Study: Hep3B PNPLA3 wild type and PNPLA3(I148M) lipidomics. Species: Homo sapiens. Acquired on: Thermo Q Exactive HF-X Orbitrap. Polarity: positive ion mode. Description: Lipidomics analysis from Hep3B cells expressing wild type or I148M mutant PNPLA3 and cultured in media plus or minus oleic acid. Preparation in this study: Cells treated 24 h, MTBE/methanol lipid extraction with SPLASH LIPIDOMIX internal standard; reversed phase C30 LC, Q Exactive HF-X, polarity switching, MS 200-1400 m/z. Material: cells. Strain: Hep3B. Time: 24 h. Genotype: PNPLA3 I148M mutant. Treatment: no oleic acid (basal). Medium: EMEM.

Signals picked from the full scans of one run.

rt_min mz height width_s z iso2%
21.43 1303.201 1.8e6 4 1 34
21.43 964.908 1.0e6 15 - -
21.45 1741.617 1.8e6 4 1 62
21.46 593.550 6.7e6 5 1 11
21.46 922.842 4.8e6 4 1 29
21.46 887.746 3.6e6 4 1 20
21.46 700.606 1.5e6 27 - -
21.46 1329.219 1.2e6 5 1 -
21.46 1013.848 8.1e5 7 1 -
21.46 1038.907 6.0e5 10 - -
21.46 563.503 4.8e5 10 - -
21.48 565.518 5.8e6 4 1 -
21.48 970.878 3.6e6 16 1 -
21.48 1265.188 2.7e6 4 1 -
21.48 756.664 1.4e6 4 - -
21.48 1060.925 1.3e6 11 - -
21.48 1503.400 1.1e6 4 1 -
21.48 1318.220 1.1e6 4 - -
21.48 226.951 7.1e5 16 - -
21.48 381.351 5.8e5 4 - -
21.48 216.700 4.9e5 4 - -
21.49 1593.447 3.7e6 5 1 73
21.49 654.618 3.5e6 4 1 -
21.49 810.790 1.9e6 5 1 -
21.49 996.894 1.7e6 13 1 -
21.49 313.143 1.3e6 19 - -
21.49 273.185 1.1e6 12 - -
21.49 663.639 9.0e5 25 - -
21.49 1620.465 7.3e5 5 - -
21.51 723.510 1.1e6 11 - -
21.51 707.606 1.1e6 15 - -
21.51 713.655 9.4e5 20 - -
21.51 743.677 6.1e5 17 - -
21.51 295.226 5.5e5 6 - -
21.51 380.337 4.9e5 12 - -
21.52 727.638 5.5e6 5 1 -
21.52 243.211 4.6e6 5 1 -
21.52 765.593 4.3e6 5 1 -
21.52 259.242 2.9e6 5 1 -
21.52 1476.243 2.5e6 5 1 60
21.52 273.257 2.3e6 5 - -
21.52 800.689 2.2e6 6 1 -
21.52 233.226 2.0e6 5 - -
21.52 203.179 1.7e6 6 - -
21.52 261.257 1.5e6 5 - -
21.52 371.435 9.6e5 5 - -
21.52 367.284 9.5e5 6 - -
21.52 245.226 9.1e5 6 - -
21.52 256.263 8.6e5 17 - -
21.52 255.210 7.7e5 5 - -
21.52 205.195 7.0e5 4 - -
21.52 221.226 5.8e5 4 - -
21.52 327.304 5.7e5 5 - -
21.52 299.273 5.6e5 4 - -
21.52 384.347 4.9e5 12 - -
21.54 257.226 4.0e6 5 1 -
21.54 215.179 3.3e6 5 1 -
21.54 287.273 3.2e6 5 1 -
21.54 1407.263 2.7e6 5 1 54
21.54 247.242 2.4e6 5 - -
21.54 229.195 2.1e6 5 - -
21.54 201.164 1.9e6 5 - -
21.54 219.210 1.6e6 5 - -
21.54 383.330 1.3e6 6 - -
21.54 1095.982 1.2e6 5 - -
21.54 313.288 1.1e6 5 - -
21.54 979.806 1.0e6 10 - -
21.54 420.332 5.7e5 16 - -
21.55 963.834 2.2e6 5 1 -
21.55 217.195 1.5e6 5 - -
21.55 282.279 1.2e6 27 - -
21.55 565.566 9.7e5 25 - -
21.55 452.394 8.4e5 41 - -
21.55 408.368 7.9e5 10 - -
21.55 665.459 5.4e5 15 - -
21.55 740.706 5.3e5 12 - -
21.57 659.597 3.1e6 6 1 -
21.57 666.657 2.2e6 55 - -
21.57 967.879 2.0e6 30 - -
21.57 1434.285 1.1e6 4 - -
21.57 438.378 1.1e6 29 - -
21.57 600.468 1.1e6 224 - -
21.57 1396.268 8.2e5 4 - -
21.57 688.634 7.9e5 5 - -
21.57 1028.915 7.5e5 24 - -
21.58 988.889 5.3e6 6 1 28
21.58 953.792 4.7e6 6 1 20
21.58 631.565 3.4e6 5 1 -
21.58 1847.693 2.9e6 5 1 77
21.58 1355.234 2.2e6 5 1 58
21.58 1685.510 2.2e6 6 1 93
21.58 974.908 2.0e6 6 1 -
21.58 1665.453 1.2e6 4 - -
21.58 639.581 9.6e5 25 - -
21.58 1061.928 8.8e5 14 - -
21.60 1633.480 3.7e6 4 1 77
21.60 702.650 2.4e6 215 - -
21.60 666.600 1.9e6 20 - -
21.60 790.588 8.3e5 11 - -
21.60 672.526 8.2e5 20 - -
